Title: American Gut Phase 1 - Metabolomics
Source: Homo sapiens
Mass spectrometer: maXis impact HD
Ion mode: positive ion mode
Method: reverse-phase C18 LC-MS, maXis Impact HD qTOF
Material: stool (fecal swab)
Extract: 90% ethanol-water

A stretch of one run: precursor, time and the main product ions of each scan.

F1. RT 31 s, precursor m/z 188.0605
89.9311/64%
102.9687/52%
119.9429/55%
121.9643/34%
128.9512/85%
131.9568/45%
135.9410/39%
141.0613/63%
141.9679/60%
145.9325/55%
147.9539/39%
163.9424/100%
180.0646/52%
188.0596/58%

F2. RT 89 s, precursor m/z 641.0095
208.9358/61%
237.8619/76%
267.1289/80%
337.2210/90%
442.9940/54%
444.9271/51%
470.7025/66%
519.2713/54%
522.4820/71%
538.9617/78%
575.0200/68%
580.1574/51%
602.0144/100%
641.0094/80%

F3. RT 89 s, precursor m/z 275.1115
118.9661/6%
127.9471/7%
195.9146/6%
197.8741/8%
217.9437/11%
230.8935/5%
234.9487/14%
259.1143/8%
275.1110/100%

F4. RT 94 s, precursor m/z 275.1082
99.9830/16%
130.0471/8%
171.0627/6%
182.9503/7%
200.9326/5%
206.1253/9%
217.9801/6%
228.7923/8%
231.0096/12%
234.9128/6%
246.8963/5%
259.1148/17%
275.1074/100%

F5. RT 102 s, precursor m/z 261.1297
93.9250/5%
100.0746/13%
133.1058/8%
178.9062/12%
192.9135/4%
205.0149/5%
211.9609/5%
216.9394/5%
222.9592/5%
226.8855/6%
237.9391/5%
241.8810/6%
244.9382/6%
261.1293/100%

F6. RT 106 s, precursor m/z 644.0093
147.0088/10%
194.9491/7%
316.0724/7%
328.9061/10%
337.1053/8%
393.9948/11%
520.9703/8%
590.3511/8%
596.9090/8%
602.0279/16%
623.9003/7%
640.3671/7%
640.9799/9%
644.0069/100%

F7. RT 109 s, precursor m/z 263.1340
130.9898/4%
187.9175/4%
204.0115/4%
221.0131/3%
238.8710/4%
250.1369/4%
252.9042/3%
261.1287/100%
263.1329/33%

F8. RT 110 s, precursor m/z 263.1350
83.0872/2%
149.0355/4%
204.1469/3%
205.0161/2%
214.0526/5%
221.9824/3%
240.9648/3%
245.9357/4%
261.1312/100%
261.1777/5%
263.1378/27%

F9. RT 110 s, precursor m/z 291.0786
100.9896/7%
114.9455/6%
135.0468/6%
203.9527/6%
215.0870/9%
221.0675/16%
227.0138/6%
231.1702/7%
236.9558/7%
255.8969/9%
266.0810/6%
275.1078/10%
288.9117/7%
289.0899/100%

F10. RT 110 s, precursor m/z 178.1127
86.9570/21%
107.0090/14%
119.0478/100%
153.9615/17%
158.9728/22%

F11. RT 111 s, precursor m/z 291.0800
145.0096/6%
168.8674/7%
191.0182/7%
221.0695/9%
230.8883/6%
230.9941/6%
231.0902/27%
231.9167/10%
232.0897/7%
234.9116/9%
257.9328/9%
280.9070/14%
289.0886/100%
291.0790/49%

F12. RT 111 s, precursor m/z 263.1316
130.9603/4%
134.9011/3%
141.0219/3%
172.9480/3%
181.1608/2%
193.0678/3%
204.9379/2%
205.9895/3%
245.1426/3%
260.9417/3%
261.1297/100%
263.1323/25%

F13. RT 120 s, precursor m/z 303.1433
141.1021/89%
146.9718/75%
168.0134/94%
176.8942/47%
204.0056/86%
214.8977/75%
228.7537/86%
237.9975/44%
239.1709/100%
256.8758/61%

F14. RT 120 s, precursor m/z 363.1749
113.9609/9%
128.0163/5%
150.9838/7%
193.9961/7%
222.8441/6%
263.8943/7%
290.0745/6%
303.0898/6%
303.1409/100%
304.1478/19%
319.1027/8%
338.8527/5%
360.3828/5%
363.1773/16%

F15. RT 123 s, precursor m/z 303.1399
74.9312/7%
105.0339/6%
129.0927/7%
178.1169/6%
193.0141/7%
194.0462/8%
220.8775/12%
221.2273/11%
231.0114/13%
244.1120/6%
244.9390/7%
250.9427/6%
281.9124/8%
303.1395/100%

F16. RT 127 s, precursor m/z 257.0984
89.0596/10%
99.9806/7%
129.9706/8%
131.0047/12%
156.8951/7%
196.0912/5%
239.1572/17%
241.7363/5%
257.1012/100%

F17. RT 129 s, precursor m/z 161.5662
84.9597/9%
104.0344/12%
115.9777/8%
117.0367/11%
118.9995/8%
126.0416/13%
139.0510/100%
143.0011/9%
145.0165/17%
145.9359/9%
146.0172/12%
148.0625/11%

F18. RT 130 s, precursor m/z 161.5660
78.9261/8%
104.9810/6%
113.0342/9%
117.0383/20%
119.9775/8%
126.0445/23%
128.0380/10%
139.0510/100%
140.0554/9%
145.0170/18%
145.0666/5%
148.0606/14%
157.0208/8%

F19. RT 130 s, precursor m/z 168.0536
80.9433/6%
84.9586/12%
98.9743/7%
102.9668/6%
126.0243/8%
126.0432/17%
126.9918/5%
128.9624/5%
139.0486/21%
143.9940/5%
148.0599/8%
149.0338/6%
163.0281/7%
168.0547/100%

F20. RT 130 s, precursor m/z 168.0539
84.9588/9%
95.0257/6%
95.0865/8%
114.9747/8%
125.0278/9%
125.9830/11%
126.0434/12%
130.0483/7%
139.0522/21%
142.9521/8%
143.9842/7%
154.0549/7%
163.0305/10%
168.0537/100%

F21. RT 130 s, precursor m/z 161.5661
79.0518/13%
80.9494/10%
97.0634/9%
104.0301/23%
113.0316/15%
117.0350/15%
126.0416/35%
135.0501/11%
138.9873/8%
139.0507/100%
139.9759/9%
143.0000/18%
145.0151/36%
148.0591/31%

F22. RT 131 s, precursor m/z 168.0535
84.0787/3%
84.9575/19%
114.9664/3%
117.0371/7%
138.0099/4%
139.0507/20%
146.0413/5%
148.0543/5%
149.9675/3%
155.0421/4%
160.0499/3%
160.9955/4%
163.0261/3%
168.0536/100%

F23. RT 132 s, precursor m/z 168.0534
84.9590/22%
111.0823/5%
114.9741/8%
117.0366/19%
125.0848/4%
125.9829/8%
126.0470/7%
131.9688/5%
138.0359/7%
139.0508/9%
163.0246/11%
163.0471/9%
164.0327/5%
168.0527/100%

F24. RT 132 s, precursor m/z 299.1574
89.0580/37%
103.0363/22%
131.0722/6%
133.0847/34%
147.0677/5%
175.0917/3%
177.1096/22%
191.0990/3%
195.1194/7%
208.1292/3%
282.9845/3%
283.1740/100%
284.1710/10%
297.1490/8%

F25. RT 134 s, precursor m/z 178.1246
119.0474/17%
131.0017/7%
132.0038/23%
135.9480/11%
150.0123/5%
154.9438/8%
169.9443/8%
178.1245/100%

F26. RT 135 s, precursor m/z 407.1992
158.9271/13%
274.0712/7%
282.1412/8%
288.9531/8%
296.0368/10%
321.2084/11%
347.1666/100%
347.8335/8%
348.1691/16%
355.9655/11%
363.1172/14%
363.2010/7%
364.8159/10%
405.2042/9%

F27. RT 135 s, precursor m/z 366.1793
129.0676/4%
131.0445/4%
139.9969/7%
175.0518/5%
181.1170/5%
305.1680/8%
307.0730/4%
324.2032/15%
345.4182/5%
347.1652/100%
348.1711/21%
349.1684/5%
363.1650/5%
366.1808/34%

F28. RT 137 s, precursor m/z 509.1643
89.0583/6%
156.0708/6%
225.0049/6%
326.8991/6%
346.1288/6%
355.1873/8%
359.1837/6%
364.0307/9%
440.8301/8%
440.8605/6%
443.8330/6%
447.9142/10%
461.2370/6%
509.1640/100%

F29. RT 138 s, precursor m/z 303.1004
135.9834/8%
143.0387/15%
153.9835/6%
215.0154/9%
231.0829/35%
233.0869/10%
239.0246/9%
246.7467/8%
263.0439/7%
274.8230/10%
283.9458/8%
285.1302/6%
293.0468/10%
303.1016/100%

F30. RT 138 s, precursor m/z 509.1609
141.0918/8%
195.0522/9%
211.0034/8%
257.0013/8%
274.8788/7%
283.1682/10%
290.9055/7%
302.1582/8%
313.1083/8%
373.2601/8%
385.1518/12%
466.9288/9%
500.3469/9%
509.1640/100%

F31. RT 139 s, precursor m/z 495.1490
221.0678/6%
232.9288/7%
250.9064/9%
287.1426/8%
300.9006/7%
331.1913/6%
376.2090/10%
438.2145/7%
443.1394/7%
446.5013/6%
462.8606/7%
470.8764/6%
474.9271/7%
495.1466/100%

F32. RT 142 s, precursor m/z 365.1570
305.1561/11%
306.1602/1%
363.1618/100%
365.1580/19%

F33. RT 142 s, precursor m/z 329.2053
87.0424/3%
89.0584/100%
90.0616/5%
107.0692/2%
131.0688/4%
133.0847/87%
134.0879/10%
177.1112/38%
178.1146/4%
221.1355/7%
239.1478/5%
283.1757/7%
327.2008/94%
329.2085/2%

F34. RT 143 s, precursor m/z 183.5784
97.9677/38%
100.9897/11%
113.9620/12%
117.0393/13%
126.0411/14%
131.9793/17%
139.0506/100%
141.9557/49%
145.0154/31%
148.0547/19%
152.0578/19%
159.9694/35%
161.0651/83%
163.0267/20%

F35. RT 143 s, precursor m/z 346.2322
89.0587/49%
133.0848/49%
134.0879/5%
177.1106/16%
183.0750/2%
221.1384/4%
239.1469/4%
283.1710/4%
284.1714/2%
309.1987/2%
327.2004/100%
328.2049/32%
329.2068/6%
344.2257/7%

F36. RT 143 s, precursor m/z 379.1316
189.0435/5%
207.0156/3%
251.0801/3%
261.1347/5%
275.1051/5%
291.1060/6%
293.0663/5%
319.1372/26%
320.1394/6%
337.0954/3%
343.3618/4%
377.0746/3%
377.1406/100%
379.1344/67%

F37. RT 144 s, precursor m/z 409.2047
102.0531/3%
189.0381/3%
260.8844/3%
262.1438/3%
276.9441/3%
277.0979/6%
301.1602/3%
335.1606/3%
365.1495/7%
391.0490/4%
391.1908/43%
392.1984/5%
407.1828/3%
409.2045/100%

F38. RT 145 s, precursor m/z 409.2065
93.0710/5%
143.0904/6%
208.9113/4%
226.1530/5%
234.9588/5%
263.1148/5%
308.0934/5%
319.0774/5%
351.0779/6%
391.1934/39%
392.2009/9%
393.1971/6%
407.1995/12%
409.2038/100%

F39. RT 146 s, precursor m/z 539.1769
89.0586/8%
149.0190/8%
159.0298/9%
207.8328/6%
323.2018/6%
326.1414/8%
356.3503/7%
397.0974/8%
419.2253/13%
447.2266/6%
471.5544/7%
537.1505/7%
537.2864/8%
539.1767/100%

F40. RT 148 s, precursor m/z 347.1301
113.0580/4%
136.9312/4%
173.8915/5%
218.9466/4%
233.0638/4%
251.9213/3%
271.0337/3%
289.1196/4%
301.1415/6%
303.0998/4%
305.0525/3%
328.2117/3%
345.1367/4%
347.1283/100%

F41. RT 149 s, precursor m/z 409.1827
275.1087/2%
349.1834/1%
363.1624/1%
407.1879/100%
409.1837/43%

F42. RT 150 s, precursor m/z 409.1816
187.0564/1%
231.0784/1%
349.1834/7%
350.1907/2%
363.1561/1%
407.1877/100%
409.1842/53%

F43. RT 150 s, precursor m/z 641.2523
89.0584/20%
90.0627/1%
133.0849/27%
134.0883/3%
156.0098/14%
177.1118/12%
221.1377/2%
271.0310/13%
272.0335/2%
327.2015/3%
371.1573/1%
371.2267/100%
372.2315/20%
373.2294/4%

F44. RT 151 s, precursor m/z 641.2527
89.0587/24%
133.0852/30%
134.0883/2%
135.0947/2%
156.0109/15%
177.1112/10%
221.1378/2%
271.0306/15%
272.0315/3%
283.1714/4%
371.1798/4%
371.2269/100%
372.2313/22%
373.2288/2%

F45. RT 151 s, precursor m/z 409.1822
349.1824/12%
350.1812/1%
407.1887/100%
409.1860/16%

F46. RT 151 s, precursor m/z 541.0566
108.0437/5%
109.0368/1%
116.0272/2%
133.0853/1%
156.0107/47%
157.0111/7%
158.0018/2%
192.9416/1%
271.0317/100%
272.0324/10%
273.0305/7%
273.0858/1%
459.2855/2%
521.1475/2%

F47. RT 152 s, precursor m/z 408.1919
349.1837/41%
350.1866/10%
408.1923/100%

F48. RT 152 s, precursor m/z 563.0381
169.0245/4%
210.9499/4%
271.0354/9%
293.0133/100%
293.3221/9%
294.0162/12%
295.0107/19%
425.3791/6%
435.1261/5%
481.2608/23%
482.2574/7%
483.2616/11%
516.7194/5%
518.5961/5%

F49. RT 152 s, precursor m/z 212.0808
109.1023/4%
126.0445/5%
139.0581/5%
145.0251/6%
153.0597/5%
161.0631/15%
172.9557/5%
177.0374/5%
181.0380/6%
183.0769/33%
184.9334/6%
186.9444/6%
205.0116/6%
212.0797/100%

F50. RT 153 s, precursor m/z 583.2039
169.0189/6%
285.0950/5%
311.0194/5%
344.1863/7%
353.1524/6%
373.1610/5%
442.2337/7%
461.1436/6%
463.2495/24%
479.4735/6%
482.2680/15%
496.9184/5%
581.1840/5%
583.2036/100%

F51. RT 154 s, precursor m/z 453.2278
109.0623/6%
111.8762/8%
212.9466/5%
222.1270/8%
237.1353/6%
270.2456/11%
356.7102/6%
365.1567/6%
409.1679/15%
435.2250/34%
436.2303/11%
451.1768/6%
451.2180/24%
453.2295/100%

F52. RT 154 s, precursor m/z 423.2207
305.1586/3%
307.0188/2%
326.9964/3%
338.1789/3%
347.0638/5%
349.6733/3%
358.0391/3%
363.1568/11%
364.1688/3%
391.1920/10%
392.1922/3%
397.9880/3%
421.1688/100%
423.2206/54%

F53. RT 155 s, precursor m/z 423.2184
189.0509/5%
245.9337/5%
266.8870/6%
281.9066/5%
331.2168/6%
344.9783/5%
354.2280/5%
362.3105/5%
363.1661/11%
364.1714/8%
365.1545/5%
391.1966/14%
421.1644/87%
423.2212/100%

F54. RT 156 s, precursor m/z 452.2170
319.1376/6%
349.1826/6%
363.1644/7%
375.1837/2%
407.1859/12%
452.2184/100%

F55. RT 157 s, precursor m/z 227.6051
139.0513/13%
145.0173/36%
160.0543/6%
161.0645/38%
163.0298/14%
174.0726/8%
183.0774/64%
189.0429/36%
190.0458/4%
196.0875/4%
205.0130/3%
205.0903/100%
207.0531/22%
207.8320/3%

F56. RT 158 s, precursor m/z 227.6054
89.0571/16%
125.8893/7%
145.0166/31%
152.0602/20%
161.0620/77%
163.0261/18%
176.0662/8%
177.0409/7%
183.0786/75%
189.0428/74%
193.7657/10%
205.0903/100%
207.0540/62%
211.8558/7%

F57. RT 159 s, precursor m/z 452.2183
393.2086/60%
394.2145/7%
395.2141/3%
452.2188/100%

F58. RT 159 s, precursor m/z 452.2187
349.1797/2%
393.2098/55%
394.2110/9%
395.2156/3%
452.2167/100%

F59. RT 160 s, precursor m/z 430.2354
87.0423/5%
89.0584/53%
103.0379/24%
131.0695/5%
133.0844/61%
147.0643/4%
175.0949/5%
177.1103/25%
191.0887/6%
221.1357/6%
235.1131/6%
327.2039/3%
415.2534/100%
416.2563/10%

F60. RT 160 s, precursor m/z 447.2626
89.0584/28%
103.0378/49%
133.0869/30%
147.0645/7%
177.1129/17%
191.0931/15%
207.1235/7%
235.1182/7%
383.2308/6%
393.2103/26%
411.2234/7%
429.2319/100%
430.2340/22%
447.2661/14%

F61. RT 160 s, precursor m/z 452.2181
393.2110/45%
394.2108/9%
395.2159/3%
452.2191/100%

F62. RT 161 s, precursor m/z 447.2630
89.0580/34%
103.0368/60%
131.0688/13%
133.0828/12%
134.0880/13%
147.0679/11%
163.0931/11%
221.1328/13%
235.1210/17%
383.2279/10%
393.2081/51%
429.2304/100%
430.2434/35%
447.2617/14%

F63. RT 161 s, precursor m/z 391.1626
110.9228/22%
146.9761/17%
190.9800/18%
192.9419/17%
221.1350/20%
227.1801/19%
249.9905/19%
258.0405/29%
273.1374/22%
299.0701/28%
319.1405/100%
322.8037/22%
333.1488/66%
389.1857/20%

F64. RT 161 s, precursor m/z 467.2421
305.1533/4%
324.0110/4%
337.3409/3%
349.2087/4%
376.1654/5%
405.1683/3%
407.1869/18%
409.1739/3%
409.1955/3%
427.0467/3%
435.2130/3%
449.2076/3%
465.1931/100%
467.2441/52%

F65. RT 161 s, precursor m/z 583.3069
363.1172/8%
373.0261/8%
386.0758/15%
423.0405/8%
435.2227/10%
440.1471/8%
467.2111/8%
473.0513/8%
477.3294/8%
503.3108/11%
523.2696/100%
524.2736/26%
525.2797/9%
581.1807/8%

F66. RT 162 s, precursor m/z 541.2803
189.0425/7%
233.0806/7%
251.0836/6%
277.0973/9%
453.1908/7%
481.2589/7%
482.2603/6%
497.2251/33%
498.2328/8%
500.2617/9%
523.2780/28%
524.2679/11%
539.2702/11%
541.2831/100%

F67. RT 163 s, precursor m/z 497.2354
407.1974/1%
451.2104/1%
495.2417/100%
497.2340/70%

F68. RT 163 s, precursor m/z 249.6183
89.0589/7%
139.0528/6%
145.0167/36%
152.0591/5%
161.0649/26%
163.0265/20%
174.0721/16%
183.0794/34%
189.0419/34%
196.0844/5%
205.0907/50%
207.0548/41%
227.1037/100%
233.0686/45%

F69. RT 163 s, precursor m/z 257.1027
139.0495/7%
147.0362/14%
160.0428/25%
160.9884/15%
161.0419/8%
161.0633/8%
174.0724/9%
179.0003/8%
182.0566/10%
204.0707/31%
205.0131/28%
235.0873/14%
249.0431/18%
257.1015/100%

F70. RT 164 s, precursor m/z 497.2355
437.2323/5%
495.2408/100%
497.2347/43%

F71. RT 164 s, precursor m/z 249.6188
126.0436/8%
139.0511/16%
145.0155/32%
161.0644/54%
163.0247/14%
174.0732/16%
183.0758/38%
189.0406/44%
196.0837/12%
205.0894/50%
207.0524/35%
215.0590/11%
227.1036/100%
233.0689/57%

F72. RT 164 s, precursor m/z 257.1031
138.0332/53%
147.0372/23%
152.0579/14%
160.0457/35%
174.0717/17%
182.0584/26%
183.0608/15%
204.0751/19%
205.0156/16%
222.0148/15%
233.0648/18%
235.0854/15%
249.0368/14%
257.1055/100%

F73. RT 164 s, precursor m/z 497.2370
437.2361/10%
438.2402/2%
495.2412/100%
497.2378/15%

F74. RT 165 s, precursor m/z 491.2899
87.0427/12%
89.0584/39%
103.0377/50%
131.0715/8%
133.0845/32%
147.0636/9%
177.1106/15%
235.1146/10%
279.1425/10%
427.2513/7%
437.2355/54%
473.2584/100%
474.2607/24%
491.2874/19%

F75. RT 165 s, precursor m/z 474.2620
87.0426/6%
89.0588/64%
103.0376/26%
131.0688/7%
133.0848/60%
175.0952/7%
177.1103/23%
221.1367/7%
235.1187/4%
265.1653/6%
415.2558/4%
459.2785/100%
460.2877/19%
474.2642/8%

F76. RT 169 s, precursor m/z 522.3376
87.0424/3%
89.0584/47%
133.0849/47%
134.0874/3%
177.1107/19%
221.1366/7%
265.1638/4%
271.1294/5%
459.2776/3%
503.3060/100%
504.3098/21%
505.3098/5%
520.3326/90%
522.3375/6%

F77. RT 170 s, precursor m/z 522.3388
89.0586/60%
131.0692/3%
133.0849/55%
134.0882/3%
177.1112/23%
221.1369/7%
265.1619/5%
271.1335/4%
309.1872/4%
503.3062/100%
504.3094/23%
505.3118/6%
520.3330/89%
522.3373/5%

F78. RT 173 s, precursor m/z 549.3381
87.0427/7%
89.0585/87%
131.0691/5%
133.0849/98%
134.0888/6%
175.0967/5%
177.1117/53%
221.1374/18%
265.1642/8%
309.1906/8%
353.2150/5%
503.3047/7%
547.3323/100%
549.3373/5%

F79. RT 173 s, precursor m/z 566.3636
87.0432/4%
89.0586/38%
133.0850/39%
134.0874/3%
177.1110/15%
221.1377/4%
265.1632/3%
293.1443/3%
309.1905/3%
547.3318/64%
548.3361/16%
549.3401/4%
564.3586/100%
566.3656/5%

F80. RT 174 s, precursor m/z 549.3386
87.0429/7%
89.0586/81%
131.0687/5%
133.0847/91%
134.0885/6%
175.0949/5%
177.1112/55%
178.1156/5%
221.1371/16%
265.1621/10%
309.1905/8%
503.3051/6%
547.3325/100%
549.3372/8%

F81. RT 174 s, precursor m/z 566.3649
87.0426/3%
89.0587/40%
133.0850/44%
134.0880/2%
177.1109/14%
221.1378/5%
265.1621/3%
293.1423/3%
309.1913/2%
547.3325/67%
548.3377/17%
549.3354/4%
564.3582/100%
566.3652/6%

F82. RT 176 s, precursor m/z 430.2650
87.0425/100%
89.0549/13%
133.0802/15%
147.0633/17%
166.0889/9%
219.1207/18%
389.1705/12%
413.2437/71%
414.2500/11%
414.2740/12%
415.2488/12%
428.1694/10%
428.2538/10%
430.2618/32%

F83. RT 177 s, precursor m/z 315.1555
145.0183/3%
163.0282/3%
189.0428/5%
196.0827/3%
207.0536/3%
218.0995/4%
227.1037/3%
233.0695/4%
240.1141/2%
251.0825/4%
271.1283/4%
277.0961/7%
293.1441/8%
315.1570/100%

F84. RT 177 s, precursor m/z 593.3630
87.0427/5%
89.0586/61%
131.0696/5%
133.0846/74%
134.0881/6%
177.1109/46%
221.1376/12%
265.1644/12%
309.1890/8%
353.2137/5%
503.3057/5%
547.3325/5%
591.3583/100%
593.3622/5%

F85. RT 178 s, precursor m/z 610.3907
87.0422/3%
89.0590/38%
133.0847/40%
134.0881/3%
177.1114/16%
178.1129/2%
221.1355/3%
265.1630/2%
309.1933/2%
591.3587/48%
592.3638/14%
593.3674/3%
608.3848/100%
610.3907/7%

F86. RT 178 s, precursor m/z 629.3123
221.0482/1%
300.9602/1%
315.1570/2%
451.2282/1%
481.2638/1%
539.2797/1%
584.3047/1%
626.2233/1%
627.0974/1%
627.2111/1%
627.2360/1%
627.3224/66%
627.4435/1%
629.3160/100%

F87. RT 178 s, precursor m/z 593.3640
87.0428/6%
89.0585/68%
133.0849/83%
134.0894/5%
175.0945/5%
177.1115/47%
221.1379/16%
265.1639/11%
309.1906/7%
353.2176/4%
397.2434/4%
547.3325/4%
591.3586/100%
593.3643/6%

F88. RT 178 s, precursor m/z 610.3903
87.0425/2%
89.0586/29%
133.0848/30%
134.0892/2%
175.0966/1%
177.1118/11%
178.1140/2%
221.1358/2%
265.1643/2%
591.3579/45%
592.3619/13%
593.3616/2%
608.3849/100%
610.3919/6%

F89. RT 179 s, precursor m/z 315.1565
89.0578/3%
133.0849/3%
145.0161/3%
163.0284/2%
174.0699/2%
189.0416/3%
207.0536/3%
218.0945/3%
233.0668/3%
251.0805/3%
271.1316/3%
277.0943/3%
293.1446/7%
315.1568/100%

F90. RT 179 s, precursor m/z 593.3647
87.0431/10%
89.0585/70%
131.0685/7%
133.0853/79%
134.0883/5%
177.1113/47%
221.1377/17%
265.1621/8%
309.1898/7%
353.2176/7%
397.2437/4%
547.3333/9%
591.3590/100%
593.3619/7%

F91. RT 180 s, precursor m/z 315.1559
89.0569/6%
133.0844/4%
144.0763/5%
151.0648/3%
174.0681/5%
189.0408/5%
196.0818/4%
207.0508/4%
233.0707/14%
271.2674/2%
277.0957/7%
284.1396/3%
293.1410/17%
315.1561/100%
